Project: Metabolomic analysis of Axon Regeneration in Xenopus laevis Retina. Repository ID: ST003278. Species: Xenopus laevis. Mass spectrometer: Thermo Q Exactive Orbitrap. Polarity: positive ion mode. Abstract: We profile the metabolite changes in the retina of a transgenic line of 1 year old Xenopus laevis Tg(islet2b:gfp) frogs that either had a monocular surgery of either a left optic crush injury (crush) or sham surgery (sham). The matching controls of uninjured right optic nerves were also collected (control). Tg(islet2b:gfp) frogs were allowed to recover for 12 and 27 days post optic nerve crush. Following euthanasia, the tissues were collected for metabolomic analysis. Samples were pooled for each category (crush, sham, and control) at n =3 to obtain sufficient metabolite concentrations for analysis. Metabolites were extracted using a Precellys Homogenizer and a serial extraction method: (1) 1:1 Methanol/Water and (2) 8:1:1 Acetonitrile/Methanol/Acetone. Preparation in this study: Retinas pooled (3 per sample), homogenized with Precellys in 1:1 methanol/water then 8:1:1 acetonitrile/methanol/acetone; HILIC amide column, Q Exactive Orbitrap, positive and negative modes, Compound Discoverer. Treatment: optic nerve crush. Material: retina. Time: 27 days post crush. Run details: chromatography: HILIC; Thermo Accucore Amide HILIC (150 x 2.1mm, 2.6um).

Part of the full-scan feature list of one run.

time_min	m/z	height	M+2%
14.20	153.1384	1.5e5	-
14.20	493.3125	1.5e5	-
14.20	226.9510	1.5e5	-
14.20	97.0764	1.4e5	-
14.20	300.2011	1.4e5	-
14.20	212.1488	1.4e5	-
14.20	163.0036	1.4e5	-
14.20	183.1620	1.3e5	-
14.20	368.3515	1.3e5	-
14.20	312.2890	1.3e5	-
14.20	349.1825	1.3e5	-
14.20	127.1230	1.3e5	-
14.20	408.2442	1.3e5	-
14.20	344.2272	1.3e5	-
14.21	102.1280	7.3e5	-
14.21	202.1798	1.4e5	-
14.21	100.1124	1.3e5	-
14.32	83.0608	7.4e5	-
14.32	79.9902	4.2e5	-
14.32	87.0921	3.1e5	-
14.32	620.4353	1.6e5	-
14.32	553.3123	1.4e5	-
14.32	115.1230	1.4e5	-
14.32	95.0607	1.3e5	-
14.34	263.0883	1.1e6	4
14.34	146.1173	9.9e5	3
14.34	273.1665	9.5e5	-
14.34	353.1444	8.5e5	4
14.34	282.3148	8.2e5	5
14.34	132.1018	8.2e5	4
14.34	304.2991	8.1e5	-
14.34	102.1280	8.0e5	4
14.34	144.9819	7.6e5	47
14.34	111.0918	7.3e5	-
14.34	125.1073	6.3e5	-
14.34	256.2992	6.1e5	-
14.34	277.1134	5.8e5	-
14.34	217.1042	5.4e5	-
14.34	203.1750	5.0e5	-
14.34	360.3614	4.0e5	-
14.34	167.1540	3.9e5	18
14.34	300.3253	3.9e5	-
14.34	118.1227	3.7e5	-
14.34	155.1442	3.5e5	-
14.34	130.1589	3.3e5	-
14.34	331.2082	3.1e5	-
14.34	313.1977	3.1e5	-
14.34	337.1455	3.0e5	-
14.34	240.1799	3.0e5	-
14.34	215.1250	2.9e5	-
14.34	296.2424	2.7e5	-
14.34	296.2940	2.6e5	-
14.34	139.1227	2.6e5	-
14.34	193.1332	2.5e5	-
14.34	261.1302	2.4e5	-
14.34	305.1563	2.4e5	-
14.34	202.1797	2.3e5	-
14.34	196.2056	2.3e5	-
14.34	182.1900	2.1e5	-
14.34	342.3358	2.1e5	-
14.34	371.0913	2.1e5	15
14.34	141.1383	2.0e5	-
14.34	346.3095	2.0e5	-
14.34	389.1766	2.0e5	-
14.34	116.1071	1.8e5	-
14.34	127.1229	1.8e5	-
14.34	119.1179	1.8e5	-
14.34	153.1383	1.8e5	-
14.34	576.4091	1.7e5	-
14.34	160.1329	1.7e5	-
14.34	597.3385	1.7e5	-
14.34	226.9509	1.7e5	-
14.34	255.1560	1.7e5	-
14.34	250.2006	1.5e5	-
14.34	641.3646	1.5e5	-
14.34	391.1923	1.5e5	-
14.34	387.0861	1.5e5	-
14.34	312.2888	1.5e5	-
14.34	308.2423	1.5e5	-
14.34	100.1124	1.5e5	-
14.34	114.1278	1.4e5	-
14.34	344.2269	1.4e5	-
14.34	336.2734	1.4e5	-
14.34	664.4614	1.4e5	-
14.34	532.3829	1.3e5	-
14.34	212.1488	1.3e5	-
14.34	173.0781	1.3e5	-
14.34	205.1907	1.3e5	-
14.34	97.0763	1.3e5	-
14.34	222.1695	1.3e5	-
14.44	332.3303	9.0e5	3
14.44	324.1504	8.1e5	-
14.44	298.3098	7.6e5	-
14.44	144.9819	7.5e5	-
14.44	263.0883	6.5e5	-
14.44	146.1173	6.4e5	-
14.44	132.1018	6.0e5	-
14.44	282.3149	5.2e5	-
14.44	105.0425	5.1e5	-
14.44	353.1445	5.0e5	-
14.44	304.2992	4.8e5	-
14.44	273.1666	4.8e5	-
14.44	256.2993	3.8e5	-
14.44	125.1073	3.4e5	-
14.44	217.1043	3.4e5	-
14.44	277.1135	3.3e5	-
14.44	146.9801	3.1e5	-
14.44	300.3254	3.0e5	-
14.44	203.1751	2.8e5	-
14.44	155.1442	2.7e5	-
14.44	102.1280	2.6e5	-
14.44	360.3616	2.5e5	-
14.44	215.1250	2.4e5	-
14.44	167.1540	2.2e5	-
14.44	118.1227	2.2e5	-
14.44	313.1978	1.9e5	-
14.44	296.2941	1.8e5	-
14.44	240.1800	1.7e5	-
14.44	342.3359	1.6e5	-
14.44	331.2083	1.5e5	-
14.44	389.1768	1.5e5	-
14.44	130.1589	1.5e5	-
14.44	196.2056	1.4e5	-
14.44	371.0914	1.4e5	-
14.44	346.3097	1.3e5	-
14.44	193.1332	1.3e5	-
14.53	332.3302	1.1e6	-
14.53	324.1503	9.7e5	-
14.53	263.0882	9.6e5	4
14.53	298.3097	8.6e5	-
14.53	146.1173	8.6e5	3
14.53	132.1017	8.5e5	4
14.53	144.9818	7.4e5	45
14.53	353.1444	7.0e5	3
14.53	273.1665	7.0e5	-
14.53	304.2990	6.0e5	-
14.53	282.3148	5.7e5	5
14.53	217.1041	4.5e5	-
14.53	277.1133	4.5e5	-
14.53	125.1073	4.5e5	-
14.53	256.2992	4.5e5	-
14.53	300.3253	3.5e5	-
14.53	155.1442	3.5e5	-
14.53	118.1227	3.2e5	-
14.53	167.1539	3.1e5	20
14.53	360.3614	2.9e5	-
14.53	215.1249	2.4e5	-
14.53	331.2082	2.4e5	-
14.53	313.1976	2.3e5	-
14.53	130.1589	2.1e5	-
14.53	240.1799	2.0e5	-
14.53	296.2940	2.0e5	-
14.53	193.1332	1.8e5	-
14.53	371.0913	1.8e5	8
14.53	139.1227	1.8e5	-
14.53	296.2424	1.7e5	-
14.53	261.1301	1.7e5	-
14.53	116.1070	1.7e5	-
14.53	119.1179	1.6e5	-
14.53	127.1228	1.6e5	-
14.53	305.1562	1.6e5	-
14.53	141.1383	1.5e5	-
14.53	153.1383	1.5e5	-
14.53	346.3095	1.5e5	-
14.53	160.1329	1.4e5	-
14.53	342.3357	1.4e5	-
14.53	255.1559	1.4e5	-
14.55	102.1280	4.9e5	-
14.55	79.9902	3.4e5	-
14.55	203.1750	3.0e5	-
14.55	337.1454	1.9e5	-
14.55	196.2056	1.7e5	-
14.55	389.1766	1.6e5	-
14.55	391.1922	1.4e5	-
14.60	102.1280	8.5e5	6
14.60	111.0918	7.9e5	-
14.60	83.0609	5.1e5	-
14.60	75.1003	4.4e5	-
14.60	79.9902	3.4e5	-
14.60	97.0764	2.1e5	-
14.60	95.0607	1.9e5	-
14.60	100.1124	1.8e5	-
14.60	114.1108	1.7e5	-
14.60	89.1159	1.5e5	-
14.60	103.0950	1.5e5	-
14.60	597.3384	1.4e5	-
14.60	641.3646	1.3e5	-
14.72	144.9819	8.3e5	43
14.79	279.0925	7.3e5	-
14.79	352.1814	6.9e5	-
14.79	324.1503	3.1e5	-
14.79	263.0882	3.0e5	-
14.79	146.1172	2.9e5	-
14.79	273.1664	2.3e5	-
14.79	217.1041	1.5e5	-
14.79	277.1133	1.5e5	-
14.84	86.0969	5.6e5	-
14.88	88.1124	3.8e5	-
14.90	102.0916	1.1e6	-
14.91	86.0968	1.0e6	-
14.96	144.9819	1.1e6	46
14.96	273.1667	1.1e6	-
14.96	353.1447	9.8e5	5
14.96	282.3150	8.9e5	6
14.96	125.1073	8.9e5	-
14.96	304.2993	8.7e5	-
14.96	102.1280	7.6e5	7
14.96	217.1044	7.2e5	-
14.96	256.2994	6.8e5	-
14.96	277.1136	6.7e5	-
14.96	203.1752	6.1e5	-
14.96	155.1443	6.0e5	-
14.96	118.1228	5.9e5	-
14.96	167.1541	5.1e5	23
14.96	300.3255	5.0e5	-
14.96	360.3617	4.4e5	-
14.96	331.2084	4.0e5	-
14.96	130.1590	3.9e5	-
14.96	215.1251	3.7e5	-
14.96	139.1228	3.5e5	-
14.96	141.1384	3.5e5	-
14.96	97.0764	3.4e5	-
14.96	116.1071	3.4e5	-
14.96	83.0609	3.3e5	-
14.96	313.1979	3.2e5	-
14.96	391.1926	3.1e5	-
14.96	153.1384	3.1e5	-
14.96	119.1180	3.1e5	-
14.96	160.1330	3.0e5	-
14.96	261.1304	2.8e5	-
14.96	296.2943	2.8e5	-
14.96	196.2057	2.8e5	-
14.96	389.1769	2.7e5	-
14.96	127.1230	2.6e5	-
14.96	337.1457	2.5e5	-
14.96	371.0915	2.5e5	9
14.96	193.1333	2.4e5	-
14.96	240.1801	2.3e5	-
14.96	305.1565	2.3e5	-
14.96	342.3360	2.1e5	-
14.96	182.1901	2.0e5	-
14.96	346.3098	2.0e5	-
14.96	641.3650	1.9e5	-
14.96	576.4095	1.9e5	-
14.96	226.9511	1.8e5	-
14.96	296.2426	1.8e5	-
14.96	103.0951	1.8e5	-
14.96	597.3389	1.8e5	-
14.96	141.1021	1.8e5	-
14.96	301.0747	1.8e5	-
14.96	100.1124	1.8e5	-
14.96	118.0864	1.7e5	-
14.96	620.4358	1.7e5	-
14.96	173.0782	1.7e5	-
14.96	387.0864	1.7e5	-
14.96	251.1849	1.7e5	-
14.96	114.1279	1.6e5	-
14.96	255.1562	1.6e5	-
14.96	532.3834	1.6e5	-
14.96	553.3128	1.6e5	-
14.96	664.4618	1.5e5	-
14.96	495.0896	1.4e5	-
14.96	685.3913	1.4e5	-
14.96	312.2890	1.4e5	-
14.96	349.1826	1.4e5	-
14.96	202.1799	1.4e5	-
14.96	270.2786	1.4e5	-
14.96	350.1662	1.3e5	-
14.96	300.2012	1.3e5	-
14.96	233.0782	1.3e5	-
14.96	344.2273	1.3e5	-
14.96	308.2425	1.3e5	-
